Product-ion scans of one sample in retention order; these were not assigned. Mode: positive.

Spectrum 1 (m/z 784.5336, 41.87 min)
m/z	184.0709	203.1764	339.2852	357.2957	601.5084	625.5104	643.5209
RA	100.00	4.65	13.43	5.92	9.60	9.89	15.65

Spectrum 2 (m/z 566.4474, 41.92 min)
m/z	104.1059	184.0710	566.4471
RA	100.00	18.29	45.39

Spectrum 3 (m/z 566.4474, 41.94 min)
m/z	184.0621	336.2675	371.1024	372.1775	397.3381	503.4289	506.3311	507.2476	508.4486	510.1651	547.7953	548.4265	549.3970	557.4216
RA	25.00	21.38	11.06	16.00	13.60	12.10	15.59	16.70	20.09	47.06	25.47	100.00	61.66	16.46

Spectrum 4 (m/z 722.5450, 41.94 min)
m/z	184.0710	185.0747	186.0751	722.5444
RA	16.14	1.59	0.73	100.00

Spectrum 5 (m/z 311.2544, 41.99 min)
m/z	93.0688	95.0844	97.0637	97.1001	107.0843	109.0999	111.0793	111.1156	121.0997	123.1152	135.1151	137.1309	149.1306	311.2546
RA	32.47	71.04	15.94	47.49	33.64	39.65	14.84	20.70	81.20	25.37	67.87	14.86	29.96	100.00

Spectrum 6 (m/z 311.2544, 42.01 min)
m/z	97.0993	121.0731	123.1624	135.1524	149.1732	163.0849	191.2062	197.2043	219.2425	237.2874	265.3323	275.3114	293.3013	294.0749
RA	21.19	24.54	18.29	37.28	29.86	10.21	9.25	10.35	75.24	65.77	12.45	9.25	100.00	10.47

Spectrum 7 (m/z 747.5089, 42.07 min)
m/z	183.9818	185.0336	311.3299	364.2616	606.5239	687.4838	729.5068
RA	100.00	6.82	4.18	4.36	4.47	4.55	15.76

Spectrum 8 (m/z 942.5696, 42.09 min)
m/z	682.5836	780.6315	822.5823	824.6509	826.5393	840.5546	857.6191	862.5249	883.4781	899.4451	900.2306	906.6345	924.5613	925.5891
RA	23.46	69.14	23.22	27.21	41.62	22.24	68.85	31.81	27.80	24.67	34.02	33.16	100.00	32.52

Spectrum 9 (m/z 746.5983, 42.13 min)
m/z	184.0100	364.2547	383.3199	547.4754	605.6146	728.6545	729.6060	746.6084
RA	100.00	14.31	4.19	6.54	14.38	14.32	4.98	10.39

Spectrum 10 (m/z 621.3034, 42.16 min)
m/z	159.0786	213.1609	215.1402	223.0489	243.1714	271.2022	279.1110	335.1730	377.0863	433.1486	453.1171	509.1785	565.2440	621.3022
RA	3.58	3.58	9.74	11.29	3.07	18.82	16.70	13.38	3.13	27.05	12.59	27.00	3.16	100.00

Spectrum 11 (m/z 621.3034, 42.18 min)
m/z	215.0806	241.2385	271.2526	279.1242	335.2417	433.1836	453.2560	509.2893	565.3115
RA	4.20	6.01	10.97	4.20	16.20	28.34	4.36	40.70	100.00

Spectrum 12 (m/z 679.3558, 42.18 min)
m/z	106.0321	133.0838	184.0709	185.0741	186.0749	277.7611	293.1615	451.1229	587.7755	591.4464	605.6649
RA	4.70	8.17	100.00	21.94	12.70	5.05	5.28	5.22	4.06	4.26	4.77

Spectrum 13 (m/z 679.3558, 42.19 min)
m/z	184.0835	185.0717	353.1497	441.1790	443.1485	463.9774	561.3738	594.3817	623.2947	645.6842	649.8732	661.5157	662.5262	669.8571
RA	38.94	18.04	8.24	14.26	9.74	8.53	31.94	7.87	8.24	8.56	8.34	48.57	100.00	10.06

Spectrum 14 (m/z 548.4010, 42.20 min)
m/z	155.0086	376.3897	394.3997	474.3648	530.3905	548.3997
RA	6.77	100.00	51.32	15.34	25.37	24.72

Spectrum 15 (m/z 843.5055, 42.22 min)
m/z	120.9647	184.0709	195.0001	283.0148	337.2702	339.2850	361.2665	385.2688	387.2834	407.2504	459.2424	487.2138	505.2256	507.2415
RA	62.40	11.47	12.39	8.04	5.78	100.00	10.72	74.17	4.13	88.82	47.34	4.35	74.85	6.05

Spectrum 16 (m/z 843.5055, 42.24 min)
m/z	407.3092	459.2294	505.2306	507.2607	825.6228
RA	10.03	38.57	100.00	7.34	10.12

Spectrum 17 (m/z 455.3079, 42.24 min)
m/z	90.0897	95.0845	125.0602	141.8811	171.0029	189.0152	271.2335	315.1531	329.1683	332.7604	350.3732	354.7831	363.3387	455.3070
RA	1.02	1.64	1.05	1.01	4.19	1.15	1.02	14.98	13.48	1.05	1.54	1.04	1.04	100.00

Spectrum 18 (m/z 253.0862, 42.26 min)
m/z	95.0846	108.9253	109.0999	116.9667	126.9354	132.9612	150.9539	168.9820	193.0002	195.0335	211.0288	229.9208	235.2013	239.9155
RA	11.49	41.38	7.14	25.68	15.75	21.18	13.93	100.00	15.75	35.55	12.16	25.51	6.98	6.55

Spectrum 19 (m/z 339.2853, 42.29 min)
m/z	93.0689	95.0845	97.1002	107.0843	109.1000	111.1156	121.0997	123.1155	135.1152	149.1306	163.1461	247.2389	265.2493	339.2853
RA	3.23	15.69	11.11	4.60	11.42	5.41	12.76	4.74	12.04	6.75	3.04	4.74	5.60	100.00

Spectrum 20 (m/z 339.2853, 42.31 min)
m/z	95.0793	109.1297	121.0274	123.1346	135.0852	149.1530	177.1388	235.1434	247.2049	265.2335	267.3212	304.3603	321.1754	322.2931
RA	10.88	15.93	16.42	12.29	22.81	13.99	10.15	12.43	59.81	100.00	43.90	16.42	39.53	30.54

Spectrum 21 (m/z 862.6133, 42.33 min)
m/z	184.0921	476.2348	520.5703	677.6488	685.4095	695.5618	775.5568	776.6741	777.5668	803.5920	826.5009	835.7496	844.6320	845.6866
RA	11.33	12.88	14.17	42.29	10.10	8.26	100.00	9.44	15.67	17.98	8.65	9.04	94.73	28.22

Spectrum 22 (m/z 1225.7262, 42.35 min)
m/z	572.0327	576.8746	659.7090	779.9351	866.5526	968.3676	1033.7805	1067.2784	1131.9532	1138.5555	1151.4159	1179.9728	1189.8671	1208.2146
RA	65.40	76.47	55.36	78.79	61.64	51.46	65.79	95.50	51.61	88.98	100.00	89.62	64.85	62.73

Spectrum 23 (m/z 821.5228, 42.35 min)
m/z	106.8864	184.0707	235.0214	293.2231	311.2320	339.2850	385.2687	426.9959	483.2425	638.4719	649.5089	665.6351	734.5045	738.8550
RA	5.73	76.81	5.52	11.94	19.74	100.00	32.47	7.48	10.21	13.37	6.48	6.37	22.53	7.26

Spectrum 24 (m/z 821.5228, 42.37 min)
m/z	311.3206	339.3776	385.3521	460.4208	481.6984	482.3704	483.3479	649.6823	723.6819	734.4458	762.5236	763.7545	803.5944	807.1722
RA	24.38	100.00	39.48	8.18	8.37	13.02	20.73	34.81	9.77	14.27	42.21	8.35	76.42	10.05

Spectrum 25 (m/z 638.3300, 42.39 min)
m/z	184.0711	283.2579	311.2913	337.0186	338.0242	393.0811	394.0829	470.1155	525.1727	526.1757	581.2359	582.2376
RA	8.45	5.37	6.08	7.74	5.31	16.98	9.80	5.11	14.18	34.52	12.87	100.00

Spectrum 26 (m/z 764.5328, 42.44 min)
m/z	183.9746	267.0813	339.3623	579.6092	623.5180	705.3243	706.5543	721.4706	746.5742	747.5278
RA	24.05	4.05	4.81	19.93	100.00	5.36	6.96	4.39	37.82	4.28

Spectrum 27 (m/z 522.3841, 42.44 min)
m/z	350.3738	368.3841	448.3492	504.3747	522.3848
RA	100.00	41.85	12.30	18.55	19.96

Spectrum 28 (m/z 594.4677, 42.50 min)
m/z	184.0744	185.0447	449.2763	463.4218	532.3850	533.3688	535.1746	536.2945	550.8580	567.0905	575.4467	576.5681	577.4161	585.8246
RA	10.75	8.50	8.48	8.96	20.60	10.83	13.58	11.00	12.32	7.64	10.11	73.54	100.00	18.04

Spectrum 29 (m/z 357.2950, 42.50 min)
m/z	95.0854	115.0376	121.0997	227.9218	237.9183	267.9642	276.8132	286.0057	286.3001	286.8070	287.0045	316.8544	323.0162	326.8500
RA	5.51	100.00	7.04	33.35	9.33	13.24	5.94	4.84	4.82	6.05	14.45	55.52	5.38	17.99

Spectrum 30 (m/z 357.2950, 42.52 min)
m/z	113.1261	115.0391	133.0176	188.1484	213.1209	227.1119	245.1527	257.3107	283.1507	313.3137	325.3090	339.2174	340.1787	357.2982
RA	13.89	42.77	26.59	8.07	12.59	27.59	100.00	8.82	17.33	7.12	7.19	51.61	19.43	14.23

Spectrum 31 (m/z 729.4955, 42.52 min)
m/z	95.0838	155.0087	184.0711	185.0752	189.1243	204.1485	311.2536	337.2711	339.2853	511.2618	512.2659	687.3824	688.3831	714.4071
RA	6.55	25.76	100.00	12.13	14.15	7.67	17.42	10.27	35.13	88.81	25.30	17.04	7.79	21.94

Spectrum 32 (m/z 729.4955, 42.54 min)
m/z	184.0665	311.1720	337.2113	339.2618	511.3640	630.3906	655.4518	669.4502	670.5690	671.5002	673.5223	687.5010	711.4425	714.4993
RA	17.69	23.07	18.23	28.49	96.44	15.41	13.32	61.23	41.46	19.51	19.52	80.18	100.00	31.86

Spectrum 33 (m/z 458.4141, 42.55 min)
m/z	156.1363	174.1467	325.3063	440.4047	458.4147
RA	15.11	100.00	52.98	4.57	87.55

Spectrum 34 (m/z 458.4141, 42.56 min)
m/z	156.0385	174.0867	325.2868	440.3814
RA	5.54	46.75	100.00	10.60

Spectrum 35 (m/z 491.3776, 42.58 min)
m/z	252.1916	253.1511	395.0573	403.1908	417.2924	429.4096	431.2216	433.1797	435.2146	446.4424	449.3289	473.5033	474.3061	475.0010
RA	13.20	24.13	15.01	15.14	17.25	14.45	26.67	18.04	26.55	16.87	16.63	100.00	25.08	13.03

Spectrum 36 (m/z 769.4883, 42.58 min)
m/z	120.9647	184.0709	195.0003	311.2545	313.2698	333.2356	337.2696	339.2852	361.2666	431.2114	433.2279	457.2272	459.2426
RA	68.70	23.14	10.24	97.17	12.13	11.04	12.66	100.00	11.83	77.05	8.23	8.29	71.14

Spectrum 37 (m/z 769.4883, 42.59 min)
m/z	311.2325	431.2273	433.3398	457.2495	459.2775	710.6256	751.6217	769.4938
RA	4.76	75.05	7.07	13.59	100.00	5.26	11.95	7.67

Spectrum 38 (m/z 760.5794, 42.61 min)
m/z	184.0218	601.5597	619.5938	742.6102
RA	35.64	7.81	100.00	28.88

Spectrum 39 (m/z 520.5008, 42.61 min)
m/z	252.2653	264.2652	282.2754
RA	13.56	100.00	21.47

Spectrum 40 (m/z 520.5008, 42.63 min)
m/z	256.2359	264.2125	282.3222	464.2862	490.5049	502.5080	503.3786	520.4972
RA	4.22	85.99	12.45	7.22	12.66	100.00	28.49	6.29

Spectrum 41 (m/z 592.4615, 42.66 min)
m/z	104.1059	184.0709	592.4619
RA	100.00	17.43	40.50

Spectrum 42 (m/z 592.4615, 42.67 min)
m/z	183.9827	211.1768	350.3873	391.4441	506.4880	515.4238	531.4249	532.2864	533.5016	534.4033	573.5786	574.5289	575.5138	584.2858
RA	36.08	4.93	6.03	11.41	10.25	39.01	72.02	20.76	21.85	17.04	14.89	100.00	34.64	19.17

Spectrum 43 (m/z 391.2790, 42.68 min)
m/z	71.0953	113.0742	148.9515	166.9664	261.0238	279.0981
RA	7.23	25.27	88.04	17.13	27.73	100.00

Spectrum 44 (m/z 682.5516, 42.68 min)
m/z	264.2084	502.4804	504.5313	520.5116
RA	65.04	100.00	13.90	39.26

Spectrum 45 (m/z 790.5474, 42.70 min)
m/z	184.1276	435.2362	437.3438	453.1406	461.1866	463.2645	478.9965	591.3170	605.5201	649.5907	692.5792	731.5396	772.6451	773.5823
RA	22.67	100.00	9.73	11.35	23.38	89.70	8.15	7.16	70.26	13.94	15.39	15.05	50.83	8.36

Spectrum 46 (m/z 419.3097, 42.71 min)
m/z	127.0529	148.9233	275.0538	293.2046	401.3770
RA	35.89	24.19	100.00	20.73	4.87

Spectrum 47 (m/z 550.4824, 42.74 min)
m/z	95.0845	97.1002	109.0998	111.1158	121.0997	123.1154	135.1151	211.2026	376.3895	377.3916	378.3958	396.4061	532.3962	550.4832
RA	12.98	5.87	10.23	4.89	6.29	6.52	5.19	4.53	5.73	4.69	19.34	13.10	16.21	100.00

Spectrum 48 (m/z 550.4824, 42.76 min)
m/z	221.1358	265.2405	369.2116	396.4514	476.4872	507.3925	532.4072	533.3862
RA	4.71	4.71	5.19	15.34	4.44	10.41	100.00	17.08

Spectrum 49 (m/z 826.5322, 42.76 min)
m/z	184.0710	706.5442
RA	100.00	6.50

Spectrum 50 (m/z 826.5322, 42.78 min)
m/z	184.0732	619.6724	620.6354	628.7274	641.6401	706.5762	739.6770	741.6228	744.7313	752.4698	767.5243	768.4888	783.8085	808.6053
RA	36.11	19.42	18.84	20.88	66.77	44.15	51.82	47.42	18.86	16.34	79.62	22.03	28.40	100.00

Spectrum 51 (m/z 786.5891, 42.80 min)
m/z	184.0108	184.9186	366.1445	458.1692	520.3387	522.4599	568.5673	601.4631	603.5529	645.5398	726.5132	727.5608	743.5807	768.6362
RA	100.00	6.49	4.20	6.02	20.95	37.92	5.91	7.67	6.16	17.22	12.04	22.53	4.61	72.90

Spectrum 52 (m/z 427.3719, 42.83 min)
m/z	101.0587	111.0428	129.0531
RA	78.12	100.00	38.45

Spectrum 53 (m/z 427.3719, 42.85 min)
m/z	129.0032	269.1364	287.1557	409.3553
RA	12.78	100.00	22.57	5.33

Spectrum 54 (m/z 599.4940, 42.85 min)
m/z	93.0688	95.0845	97.1002	105.0686	107.0842	109.0998	119.0840	121.0997	123.1154	133.0996	135.1151	149.1305	161.1304	599.4951
RA	34.28	67.58	13.78	14.44	26.93	37.70	15.37	51.37	22.79	16.50	33.03	18.07	14.50	100.00

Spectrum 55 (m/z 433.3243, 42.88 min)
m/z	98.9831	149.0215	208.9505	210.9473
RA	100.00	34.13	15.09	16.15

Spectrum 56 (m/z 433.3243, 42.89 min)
m/z	99.1337	127.0816	141.0543	149.0678	211.0039	275.1140	289.0787	293.1525	307.2622	318.9010	321.0377	322.9963	415.3327	416.3951
RA	14.70	58.11	59.42	6.64	11.22	83.89	100.00	35.40	29.71	11.18	89.31	60.01	5.17	5.67

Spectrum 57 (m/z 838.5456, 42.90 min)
m/z	402.1398	535.3447	560.2216	600.4132	631.6315	653.5845	735.3070	740.4961	751.4938	779.4834	790.9623	794.6792	795.6566	820.8175
RA	31.88	24.82	34.63	22.01	27.23	100.00	51.88	29.71	42.00	69.15	24.80	35.50	29.36	83.64

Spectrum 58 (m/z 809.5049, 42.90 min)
m/z	144.9302	146.9799	184.0709	185.0744	240.0112	262.8660	320.7328	541.4146	612.7325	626.5143	662.6110	688.3938	720.7018	721.3041
RA	5.27	12.87	100.00	11.28	4.47	4.50	4.77	4.75	4.78	17.68	4.45	4.70	6.05	4.68

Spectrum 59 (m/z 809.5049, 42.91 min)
m/z	184.1163	220.9992	360.9951	375.4404	479.1510	626.7455	682.4849	724.4844	747.9069	749.9673	750.6262	779.1068	782.8228	791.7280
RA	7.99	5.60	5.47	5.16	6.38	5.11	6.87	21.33	13.75	17.87	100.00	6.34	11.07	23.43

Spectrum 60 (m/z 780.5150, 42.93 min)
m/z	184.0756	401.2695	562.3160	597.7050	639.4769	682.4484	717.2789	721.6062	722.5599	737.5809	738.6465	740.4456	762.7120	763.4158
RA	8.75	5.44	8.50	7.61	4.25	4.28	5.49	100.00	17.74	4.59	4.28	4.24	12.12	9.40

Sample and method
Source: Homo sapiens
Mass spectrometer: LTQ Orbitrap Velos
Treatment: mock infection
Extract: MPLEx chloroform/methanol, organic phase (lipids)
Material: cultured lung cells, lipid extract
Method: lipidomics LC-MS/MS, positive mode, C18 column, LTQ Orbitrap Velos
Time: 24 h
Strain: Calu-3
Title: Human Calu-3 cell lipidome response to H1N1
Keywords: omics, lipidomics, H7N9
